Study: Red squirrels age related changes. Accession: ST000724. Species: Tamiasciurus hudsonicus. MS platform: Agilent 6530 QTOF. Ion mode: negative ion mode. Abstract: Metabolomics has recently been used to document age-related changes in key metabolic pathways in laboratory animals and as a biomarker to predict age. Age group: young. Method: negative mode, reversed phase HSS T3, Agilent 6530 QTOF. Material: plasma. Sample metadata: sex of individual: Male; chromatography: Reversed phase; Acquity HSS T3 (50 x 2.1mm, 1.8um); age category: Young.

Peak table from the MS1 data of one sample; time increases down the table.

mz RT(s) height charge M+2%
283.100 108 1.3e3 - -
371.121 109 4.8e3 1 -
393.102 109 3.3e3 1 -
219.077 110 1.5e3 - -
160.047 111 1.2e3 - -
96.961 112 5.7e3 - -
318.061 112 1.5e3 - -
191.021 112 1.3e3 - -
203.056 112 1.2e3 - -
282.084 112 5.3e3 - -
387.021 112 4.5e3 - -
357.103 112 3.7e3 1 -
593.112 112 3.2e3 1 35
379.086 112 2.6e3 - -
615.095 112 2.6e3 1 42
135.030 112 2.3e3 - -
550.164 112 2.2e3 1 -
825.217 112 1.8e3 1 -
397.032 112 1.7e3 - -
847.197 112 1.5e3 1 -
586.141 112 1.3e3 - -
571.131 112 1.3e3 - -
268.221 112 1.2e3 - -
393.018 112 1.2e3 - -
427.915 112 1.1e3 - -
403.047 113 2.5e3 1 -
625.122 113 1.6e3 - -
292.140 113 1.4e3 - -
413.002 113 1.0e3 - -
129.019 113 2.3e3 - -
160.051 114 1.4e3 - -
197.055 114 2.2e3 - -
160.047 114 1.6e3 - -
147.065 115 2.3e3 - -
213.889 115 1.2e3 - -
207.050 115 1.3e3 - -
208.974 117 9.9e2 - -
102.956 119 1.1e3 - -
178.977 120 1.8e3 - -
207.836 121 1.9e3 - -
160.060 121 1.3e3 - -
210.074 123 1.2e3 - -
203.055 126 1.3e3 - -
259.816 126 1.1e3 - -
131.035 127 3.9e3 - -
365.020 127 1.5e3 - -
87.010 128 1.2e3 - -
213.038 128 1.0e3 - -
180.972 130 1.3e3 - -
129.019 131 1.3e3 - -
164.942 133 1.7e3 - -
190.051 134 4.1e3 - -
257.819 134 2.6e3 - -
207.931 134 1.0e3 - -
275.065 134 2.6e3 - -
185.042 137 1.6e3 - -
191.018 137 1.1e3 - -
167.045 138 1.5e3 - -
227.052 139 9.9e2 - -
183.027 139 4.2e3 1 -
172.998 140 2.2e3 - -
164.939 141 1.9e3 - -
240.913 141 1.2e3 - -
283.069 141 2.3e3 1 -
205.839 144 1.7e3 - -
164.942 145 1.6e3 - -
217.027 149 1.4e3 - -
215.033 149 4.4e3 - -
289.944 149 2.2e3 - -
295.052 149 1.9e3 - -
175.059 149 1.7e3 - -
232.976 149 1.4e3 - -
197.023 149 1.2e3 - -
293.054 150 4.9e3 - -
289.942 150 2.0e3 - -
291.941 150 1.5e3 - -
257.077 150 1.2e3 - -
276.085 150 1.2e3 - -
300.046 150 2.0e3 - -
225.058 150 1.2e3 - -
147.048 151 1.5e3 - -
222.030 152 4.8e3 1 -
260.058 152 2.2e3 - -
245.113 153 1.3e3 - -
419.119 153 1.4e3 - -
400.962 154 3.6e3 1 15
376.047 154 2.7e3 1 -
294.030 154 2.3e3 1 -
224.027 154 1.7e3 - -
351.132 154 4.9e3 1 -
109.029 154 3.8e3 1 -
260.060 154 2.2e3 1 -
246.945 154 2.0e3 - -
310.002 154 1.3e3 - -
284.014 154 1.3e3 - -
413.103 154 1.2e3 - -
237.065 155 1.0e3 - -
185.042 155 1.5e3 - -
59.015 156 1.4e3 - -
256.972 156 3.2e3 - -
216.981 157 1.7e3 - -
164.942 158 1.2e3 - -
129.019 158 1.2e3 - -
144.066 158 2.2e3 - -
255.822 162 2.4e3 - -
257.819 162 2.3e3 - -
179.049 167 2.6e3 - -
164.936 167 1.3e3 - -
277.059 170 4.9e3 1 28
241.083 170 2.1e3 - -
242.943 170 1.1e3 - -
136.991 173 4.5e3 - -
102.956 173 1.2e3 - -
197.023 174 1.0e3 - -
207.931 174 1.3e3 - -
180.973 175 1.5e3 - -
161.078 176 2.4e3 - -
190.928 177 1.6e3 - -
174.956 177 4.7e3 - -
73.030 178 1.1e3 - -
164.836 179 1.8e3 - -
145.051 179 2.6e3 - -
161.080 180 3.5e3 - -
225.062 181 1.0e3 - -
156.066 181 1.4e3 - -
242.944 182 1.1e3 - -
207.051 183 1.6e3 - -
59.015 183 1.4e3 - -
185.042 184 3.2e3 - -
178.979 185 1.9e3 - -
87.046 186 1.2e3 - -
146.938 186 1.1e3 - -
240.977 188 1.3e3 - -
205.839 190 2.0e3 - -
239.060 190 1.2e3 - -
164.934 190 1.5e3 - -
217.022 190 1.0e3 - -
149.024 192 1.0e3 - -
180.015 193 3.6e3 - -
461.093 193 3.3e3 1 -
132.049 195 1.5e3 - -
117.055 197 3.1e3 - -
164.836 198 1.7e3 - -
149.025 199 1.0e3 - -
276.062 202 2.7e3 - -
215.035 202 1.3e3 - -
162.839 202 4.8e3 - -
286.091 202 4.0e3 - -
160.842 203 5.5e3 - -
254.080 203 3.9e3 1 36
289.082 204 2.6e3 1 -
313.057 204 1.2e3 - -
176.038 206 2.0e3 - -
174.956 207 4.8e3 - -
164.930 210 1.5e3 - -
146.979 210 1.1e3 - -
207.837 211 1.8e3 - -
242.943 211 1.1e3 - -
206.973 212 1.0e3 - -
242.937 214 1.3e3 - -
177.011 215 1.3e3 - -
185.043 215 5.7e3 1 -
175.012 215 3.8e3 - -
257.100 215 1.5e3 - -
483.079 216 1.4e3 - -
343.065 216 1.2e3 - -
71.051 217 1.4e3 - -
285.094 217 1.3e3 - -
217.020 217 2.9e3 1 -
343.126 217 2.1e3 1 -
203.009 217 2.0e3 - -
237.043 218 2.2e3 - -
253.119 218 1.5e3 - -
330.952 218 1.3e3 - -
288.060 218 1.7e3 - -
83.051 219 1.9e3 - -
387.088 219 1.2e3 1 -
264.044 219 1.1e3 - -
213.034 220 2.9e3 - -
301.066 220 1.6e3 - -
275.043 220 1.2e3 - -
313.082 220 1.1e3 - -
371.122 220 5.3e3 1 36
167.032 220 3.6e3 - -
243.048 220 2.8e3 - -
272.073 220 2.6e3 - -
181.026 220 2.0e3 - -
393.104 220 2.0e3 1 42
491.121 220 1.7e3 1 61
265.037 220 1.6e3 - -
497.071 220 1.5e3 - -
116.054 220 1.5e3 - -
700.149 220 1.2e3 1 99
665.178 220 1.0e3 1 93
127.039 220 1.0e3 - -
273.065 221 5.0e3 - -
411.163 221 4.7e3 1 -
841.305 221 2.7e3 1 59
870.259 221 2.1e3 1 52
433.145 221 2.0e3 - -
487.112 221 2.0e3 1 -
249.088 221 1.8e3 - -
189.076 221 1.7e3 - -
116.051 221 1.3e3 - -
204.213 221 1.1e3 - -
839.310 221 2.1e3 1 -
655.226 221 2.0e3 1 96
868.263 221 1.8e3 1 -
147.054 221 1.5e3 - -
649.209 221 1.2e3 1 98
299.071 222 3.9e3 1 -
497.139 222 1.8e3 - -
499.065 222 1.4e3 - -
499.130 222 1.2e3 1 -
61.989 222 1.2e3 - -
349.013 222 1.1e3 1 -
489.108 222 1.9e3 - -
262.043 222 1.9e3 - -
333.040 223 2.3e3 - -
322.006 223 1.6e3 - -
323.016 223 1.2e3 - -
328.956 223 1.5e3 - -
339.057 224 2.2e3 - -
215.033 224 2.7e3 - -
253.063 224 1.7e3 - -
382.101 224 1.3e3 - -
258.044 226 3.9e3 1 -
354.119 228 2.2e3 1 -
197.027 228 1.2e3 - -
146.939 233 1.0e3 - -
197.024 233 1.0e3 - -
145.050 234 9.9e2 - -
249.037 235 2.4e3 - -
239.009 235 1.3e3 - -
281.100 236 3.2e3 - -
261.008 236 1.2e3 - -
203.079 236 1.1e3 - -
400.161 236 1.8e3 - -
308.134 236 1.2e3 - -
316.006 236 1.1e3 - -
264.110 237 4.1e3 1 -
242.943 237 1.0e3 - -
473.193 237 2.3e3 - -
422.113 238 2.3e3 1 -
156.066 241 2.8e3 - -
157.012 243 1.1e3 - -
197.808 245 1.0e3 - -
343.021 245 3.8e3 1 39
255.822 245 3.5e3 1 103
369.014 245 1.9e3 - -
321.038 245 1.4e3 - -
175.022 245 1.3e3 - -
409.928 245 1.2e3 - -
593.114 246 5.3e3 1 13
164.836 246 3.0e3 - -
259.816 246 1.2e3 - -
375.031 246 2.2e3 - -
365.005 246 1.5e3 - -
196.012 247 1.2e3 - -
151.039 248 1.8e3 - -
190.054 250 5.0e3 - -
137.025 250 1.3e3 - -
242.943 252 1.2e3 - -
258.044 255 1.8e3 - -
215.032 255 1.2e3 - -
207.050 256 1.4e3 - -
131.071 256 1.4e3 - -
247.029 256 1.2e3 - -
258.993 257 6.1e3 - -
207.930 257 1.4e3 - -
197.022 257 1.2e3 - -
89.024 259 1.1e3 - -
222.077 260 2.0e3 - -
164.929 260 1.6e3 - -
337.056 261 1.7e3 - -
190.051 264 1.1e3 - -
158.081 265 1.9e3 - -
127.040 267 1.1e3 - -
214.033 268 1.1e3 - -
259.000 268 4.2e3 - -
189.011 268 1.6e3 - -
254.929 269 1.0e3 - -
145.044 269 1.0e3 - -
187.014 269 3.8e3 - -
281.101 269 2.8e3 - -
265.032 269 1.4e3 - -
327.004 270 1.0e3 - -
258.044 272 1.9e3 - -
205.839 275 2.3e3 - -
207.836 275 2.2e3 - -
157.011 279 1.1e3 - -
190.928 281 1.5e3 - -
259.130 283 2.9e3 - -
215.032 284 1.1e3 - -
175.096 285 1.8e3 - -
138.055 286 1.8e3 - -
182.045 286 1.2e3 - -
151.039 290 1.3e3 - -
281.100 292 2.8e3 - -
187.014 293 4.2e3 1 -
259.012 293 1.9e3 - -
265.030 293 1.3e3 - -
245.000 293 1.1e3 - -
254.928 294 1.7e3 - -
247.042 294 1.1e3 - -
214.029 295 2.7e3 - -
379.090 295 2.1e3 - -
134.061 295 2.0e3 - -
238.006 295 1.4e3 - -
289.897 295 1.3e3 - -
308.112 295 1.1e3 - -
236.009 295 4.1e3 - -
330.096 295 3.6e3 - -
357.107 295 1.6e3 - -
259.816 295 1.2e3 - -
308.009 295 1.2e3 - -
314.025 295 1.1e3 - -
338.894 295 1.1e3 - -
303.922 295 1.0e3 - -
340.891 295 1.0e3 - -
189.011 296 1.4e3 - -
557.260 296 1.4e3 1 -
198.046 298 1.1e3 - -
165.020 298 1.0e3 - -
189.076 299 1.4e3 - -
215.033 300 1.0e3 - -
175.061 300 2.2e3 - -
121.029 304 1.1e3 - -
232.119 307 2.5e3 - -
203.035 311 3.5e3 1 -
215.032 314 1.2e3 - -
273.007 315 3.7e3 1 -
242.943 316 1.4e3 - -
197.024 316 1.4e3 - -
164.929 317 1.6e3 - -
102.956 318 1.5e3 - -
252.087 318 1.0e3 - -
261.103 321 2.4e3 1 -
259.108 322 1.5e3 1 -
257.819 322 1.4e3 - -
255.823 325 1.1e3 - -
222.015 326 1.5e3 - -
262.909 327 2.2e3 - -
297.064 327 4.4e3 1 -
197.008 327 2.4e3 - -
261.902 327 2.0e3 - -
264.906 327 1.3e3 - -
194.996 328 5.5e3 1 -
266.996 328 1.8e3 - -
263.902 328 1.5e3 - -
263.900 328 1.1e3 - -
256.966 329 1.1e3 - -
131.070 329 1.1e3 - -
206.027 329 1.0e3 - -
264.908 329 1.2e3 - -
207.050 332 1.5e3 - -
163.039 333 1.2e3 - -
199.059 339 2.4e3 - -
189.031 339 1.2e3 - -
59.015 341 1.2e3 - -
207.050 341 1.2e3 - -
197.022 342 1.1e3 - -
207.837 344 1.7e3 - -
328.041 345 2.8e3 1 -
317.939 345 1.6e3 - -
259.816 345 1.2e3 - -
299.078 346 5.5e3 1 -
354.906 346 3.1e3 - -
257.819 346 2.9e3 - -
352.908 346 2.5e3 - -
322.024 346 3.1e3 - -
319.936 346 1.3e3 - -
475.109 346 1.1e3 - -
465.080 346 1.1e3 - -
164.836 347 2.5e3 - -
151.039 348 1.2e3 - -
380.076 349 1.0e3 - -
250.071 350 2.8e3 - -
292.889 351 2.5e3 - -
290.892 352 4.3e3 - -
159.066 352 3.2e3 - -
255.822 353 3.4e3 - -
325.861 353 4.8e3 - -
327.858 353 4.2e3 1 34
224.975 353 2.1e3 - -
353.028 354 6.2e3 1 -
385.872 354 4.2e3 1 63
294.976 354 2.1e3 - -
455.911 354 1.2e3 - -
421.015 354 1.1e3 - -
300.994 354 1.6e3 1 -
410.988 354 1.1e3 - -
261.008 354 1.1e3 - -
188.093 356 3.8e3 - -
181.049 358 1.0e3 - -
242.944 360 1.2e3 - -
164.929 360 1.4e3 - -
248.962 363 1.0e3 - -
197.023 365 1.2e3 - -
211.097 366 1.5e3 - -
